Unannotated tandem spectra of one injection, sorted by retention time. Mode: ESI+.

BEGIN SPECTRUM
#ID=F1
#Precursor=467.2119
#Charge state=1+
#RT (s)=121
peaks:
86.0967: 41
120.0810: 999
127.0868: 28
142.0864: 29
159.1130: 26
169.0974: 27
187.1081: 304
207.1132: 50
215.1032: 110
235.1080: 62
253.1187: 209
281.1140: 64
END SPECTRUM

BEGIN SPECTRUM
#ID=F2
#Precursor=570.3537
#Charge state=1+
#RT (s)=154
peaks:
86.0967: 285
128.1074: 28
129.1021: 31
148.0608: 40
169.1343: 47
183.1494: 63
185.1653: 255
197.1293: 26
199.1815: 36
211.1440: 93
213.1600: 240
227.1763: 30
231.0984: 68
244.1296: 82
245.1135: 999
259.1287: 36
310.2140: 35
358.2006: 104
END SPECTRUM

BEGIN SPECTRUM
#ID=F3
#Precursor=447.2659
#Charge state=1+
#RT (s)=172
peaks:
86.0966: 217
120.0810: 41
157.1336: 104
185.1286: 40
229.1550: 39
263.1394: 999
END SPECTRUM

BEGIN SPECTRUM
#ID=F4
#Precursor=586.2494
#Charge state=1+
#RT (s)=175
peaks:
86.0966: 323
185.1650: 145
199.1808: 97
213.1600: 266
227.1762: 126
261.1448: 53
274.0531: 35
282.1429: 44
326.1679: 41
326.2449: 93
413.1476: 38
511.7704: 32
542.2251: 139
568.2432: 45
576.1024: 35
586.2522: 999
END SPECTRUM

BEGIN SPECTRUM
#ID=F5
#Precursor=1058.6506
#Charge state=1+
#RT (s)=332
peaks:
141.8910: 143
320.2327: 549
348.2253: 158
365.2538: 358
391.2667: 999
443.8287: 158
459.3224: 192
463.2561: 380
481.2647: 523
594.3494: 214
656.6439: 182
671.4682: 412
742.5063: 305
832.4979: 291
END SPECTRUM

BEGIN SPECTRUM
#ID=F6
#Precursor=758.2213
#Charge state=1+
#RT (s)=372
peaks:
91.0576: 375
95.0922: 40
149.0452: 138
167.0558: 386
225.0430: 116
239.0957: 341
281.0524: 107
285.0109: 66
299.0616: 999
342.9979: 59
344.9768: 188
348.2460: 46
355.0696: 144
359.0291: 399
383.3683: 49
415.0362: 117
429.0900: 101
503.1043: 62
END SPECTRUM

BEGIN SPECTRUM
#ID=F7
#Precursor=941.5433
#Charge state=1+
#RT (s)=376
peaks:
77.9550: 31
85.0284: 50
97.0285: 72
405.1356: 51
631.3311: 194
645.3477: 128
758.6053: 36
770.9196: 41
873.5550: 999
END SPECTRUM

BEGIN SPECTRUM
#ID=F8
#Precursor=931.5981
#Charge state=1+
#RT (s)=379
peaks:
85.0287: 102
91.9072: 54
97.0284: 81
152.9122: 58
228.0303: 54
244.9125: 55
268.1460: 52
405.1378: 73
463.1451: 76
530.8730: 66
645.3489: 430
931.5976: 999
END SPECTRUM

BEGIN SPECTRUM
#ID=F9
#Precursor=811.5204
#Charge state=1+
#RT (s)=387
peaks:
93.9115: 33
103.9753: 27
115.0752: 33
341.0822: 56
370.3311: 38
569.2975: 154
583.3110: 108
723.4469: 37
751.3960: 45
811.5189: 999
END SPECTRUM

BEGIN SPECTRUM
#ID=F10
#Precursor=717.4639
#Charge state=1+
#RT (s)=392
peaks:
81.0701: 38
83.0857: 21
95.0857: 53
109.1014: 28
176.9932: 26
195.0032: 999
523.4709: 105
616.6462: 22
717.4609: 102
END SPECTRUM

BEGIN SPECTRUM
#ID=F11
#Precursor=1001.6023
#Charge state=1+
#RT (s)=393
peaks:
127.0390: 83
226.0898: 51
247.2609: 54
447.1089: 108
512.0027: 55
580.2165: 56
637.9930: 56
705.8846: 73
713.5127: 61
745.3625: 266
759.3757: 148
1001.6062: 999
END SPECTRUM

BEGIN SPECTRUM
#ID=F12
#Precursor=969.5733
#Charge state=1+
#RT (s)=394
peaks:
85.0289: 54
108.0792: 30
180.0457: 33
289.3565: 34
359.2173: 33
405.1376: 61
645.3484: 240
659.3586: 140
901.5873: 999
END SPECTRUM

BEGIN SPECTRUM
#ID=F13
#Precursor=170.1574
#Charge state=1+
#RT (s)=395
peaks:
111.1170: 231
128.1436: 999
170.1542: 834
END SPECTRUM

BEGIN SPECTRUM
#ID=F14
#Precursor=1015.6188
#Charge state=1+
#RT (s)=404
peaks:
85.0294: 50
91.9017: 54
101.9031: 49
114.0055: 60
265.0778: 52
447.1078: 117
454.3190: 58
568.2880: 66
745.3644: 286
773.3909: 125
1015.6169: 999
END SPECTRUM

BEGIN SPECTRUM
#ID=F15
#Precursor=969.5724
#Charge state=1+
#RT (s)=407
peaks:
85.0290: 59
130.8265: 37
147.1177: 35
221.8862: 36
314.1328: 35
405.1365: 53
421.1337: 49
449.2167: 43
645.3461: 207
659.3599: 118
669.0421: 43
772.9673: 43
901.5870: 999
END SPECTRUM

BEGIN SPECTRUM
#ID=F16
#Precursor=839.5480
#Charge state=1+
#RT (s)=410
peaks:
85.0291: 24
127.0389: 24
285.0593: 27
299.7507: 27
303.0691: 26
341.0845: 45
542.0549: 27
583.2272: 28
583.3077: 171
597.3262: 100
839.5497: 999
END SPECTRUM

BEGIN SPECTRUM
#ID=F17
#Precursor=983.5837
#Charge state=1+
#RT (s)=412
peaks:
97.0290: 50
213.0793: 63
290.8399: 71
527.0981: 68
645.3427: 255
673.3764: 116
741.5290: 69
915.6041: 999
END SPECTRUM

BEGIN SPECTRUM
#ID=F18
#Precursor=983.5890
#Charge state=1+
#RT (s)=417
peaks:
85.0285: 74
171.0992: 47
206.9655: 50
239.2579: 50
300.9131: 47
312.0209: 49
405.1372: 57
421.1332: 56
645.3450: 210
673.3768: 185
915.6005: 999
END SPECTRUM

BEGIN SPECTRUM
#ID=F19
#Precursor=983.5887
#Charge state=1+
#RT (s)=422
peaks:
85.0285: 43
97.0287: 37
289.8033: 28
341.8864: 24
347.0955: 29
380.6669: 26
401.3944: 23
405.1380: 35
421.1299: 35
645.3456: 255
673.3765: 122
774.3173: 27
885.9495: 32
915.6024: 999
END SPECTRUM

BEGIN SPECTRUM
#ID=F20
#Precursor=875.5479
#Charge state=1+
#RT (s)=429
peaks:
104.9926: 236
185.0421: 67
241.0671: 87
259.0792: 421
281.0614: 154
287.1962: 319
299.0712: 254
315.2280: 310
483.2957: 210
505.2768: 105
511.3235: 459
523.2856: 89
533.3059: 126
548.8790: 45
551.3146: 161
739.5478: 47
775.5259: 178
875.5478: 999
END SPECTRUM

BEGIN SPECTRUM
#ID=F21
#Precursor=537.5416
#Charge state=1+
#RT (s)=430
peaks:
281.2955: 312
282.2795: 999
299.3061: 242
537.5344: 73
END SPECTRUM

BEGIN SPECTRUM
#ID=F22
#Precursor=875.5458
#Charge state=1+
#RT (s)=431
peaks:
104.9925: 218
177.0125: 48
259.0793: 320
281.0612: 146
287.1957: 321
299.0694: 219
315.2276: 222
429.4793: 53
483.2934: 200
505.2741: 101
511.3239: 383
523.2905: 78
533.3076: 62
551.3154: 117
605.2906: 54
739.5432: 207
775.5269: 122
875.5476: 999
END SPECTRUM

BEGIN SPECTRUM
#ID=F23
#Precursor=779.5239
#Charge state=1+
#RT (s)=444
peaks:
196.0722: 57
241.0255: 336
256.9586: 127
281.0565: 76
523.2775: 76
557.2230: 61
779.5220: 999
END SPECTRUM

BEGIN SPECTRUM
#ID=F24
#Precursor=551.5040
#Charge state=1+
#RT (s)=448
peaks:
81.0701: 330
83.0858: 240
85.1014: 125
95.0856: 486
97.1015: 175
109.1012: 253
111.1169: 86
123.1171: 135
232.9625: 67
309.8002: 72
349.8612: 69
551.5114: 999
END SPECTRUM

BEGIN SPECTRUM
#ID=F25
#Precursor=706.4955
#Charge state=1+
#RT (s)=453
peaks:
327.0783: 120
383.1410: 297
439.2038: 519
495.2662: 999
551.3287: 495
551.5037: 103
607.3914: 505
663.4545: 333
END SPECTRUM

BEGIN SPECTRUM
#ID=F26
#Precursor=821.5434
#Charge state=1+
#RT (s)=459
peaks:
85.0288: 27
97.0284: 38
171.1656: 30
198.9745: 160
327.2909: 28
483.2943: 145
499.5753: 25
511.3260: 71
611.2756: 28
753.5557: 999
END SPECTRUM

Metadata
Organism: Bacillus subtilis
MS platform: Q Exactive
Preparation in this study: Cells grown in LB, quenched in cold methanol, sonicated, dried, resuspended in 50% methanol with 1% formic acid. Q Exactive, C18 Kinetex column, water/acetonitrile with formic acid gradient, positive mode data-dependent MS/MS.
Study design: Bacillus subtilis variants recovered before (pre-ST) and after (post-ST) coculture with the soil fungus Setophoma terrestris were profiled by LC-MS/MS. The study asks how the metabolome changed, notably lipopeptides, and what drives the gain of antifungal activity. Many runs here (Bsub4_N) are bioactivity-guided fractions.
Data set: Bacillus-Fungus interaction IV
